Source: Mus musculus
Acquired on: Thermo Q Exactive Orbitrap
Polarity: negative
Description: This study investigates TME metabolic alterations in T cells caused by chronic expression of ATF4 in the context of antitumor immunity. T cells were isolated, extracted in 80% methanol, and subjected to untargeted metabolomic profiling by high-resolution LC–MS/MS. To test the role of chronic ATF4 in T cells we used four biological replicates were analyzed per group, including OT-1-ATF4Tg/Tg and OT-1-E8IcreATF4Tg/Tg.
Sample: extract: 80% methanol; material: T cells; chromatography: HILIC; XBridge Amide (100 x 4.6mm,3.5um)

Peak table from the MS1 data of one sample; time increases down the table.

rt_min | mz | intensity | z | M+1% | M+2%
9.72 | 63.962 | 1.1e5 | - | - | -
9.72 | 227.202 | 1.0e5 | - | - | -
9.72 | 190.015 | 1.0e5 | - | - | -
9.72 | 130.046 | 8.2e4 | - | - | -
9.72 | 64.970 | 6.2e4 | - | - | -
9.72 | 239.014 | 5.1e4 | - | - | -
9.72 | 303.083 | 3.2e4 | - | - | -
9.72 | 261.052 | 3.1e4 | - | - | -
9.72 | 195.087 | 2.8e4 | - | - | -
9.72 | 243.098 | 2.8e4 | - | - | -
9.72 | 199.001 | 2.7e4 | - | - | -
9.72 | 192.088 | 2.3e4 | - | - | -
9.72 | 166.051 | 2.1e4 | - | - | -
9.75 | 572.081 | 2.0e5 | 1 | 23 | -
9.75 | 261.073 | 1.5e5 | - | - | -
9.75 | 89.015 | 1.2e5 | - | - | -
9.75 | 88.937 | 9.6e4 | - | - | -
9.75 | 347.103 | 6.9e4 | - | - | -
9.75 | 130.070 | 6.7e4 | - | - | -
9.75 | 88.043 | 4.5e4 | - | - | -
9.75 | 130.207 | 3.4e4 | - | - | -
9.75 | 167.968 | 3.1e4 | - | - | -
9.75 | 173.026 | 3.0e4 | - | - | -
9.75 | 88.127 | 3.0e4 | - | - | -
9.75 | 207.089 | 3.0e4 | - | - | -
9.75 | 116.929 | 2.7e4 | - | - | -
9.75 | 174.077 | 2.4e4 | - | - | -
9.75 | 87.954 | 2.1e4 | - | - | -
9.78 | 166.028 | 3.1e5 | - | - | -
9.78 | 170.043 | 2.2e5 | - | - | -
9.78 | 186.017 | 2.1e5 | - | - | -
9.78 | 259.109 | 1.4e5 | - | - | -
9.78 | 112.040 | 9.6e4 | - | - | -
9.78 | 168.025 | 8.7e4 | - | - | -
9.78 | 226.039 | 5.0e4 | - | - | -
9.78 | 190.007 | 4.0e4 | - | - | -
9.78 | 76.012 | 3.0e4 | - | - | -
9.78 | 784.154 | 2.9e4 | - | - | -
9.78 | 201.113 | 2.7e4 | - | - | -
9.78 | 176.057 | 2.6e4 | - | - | -
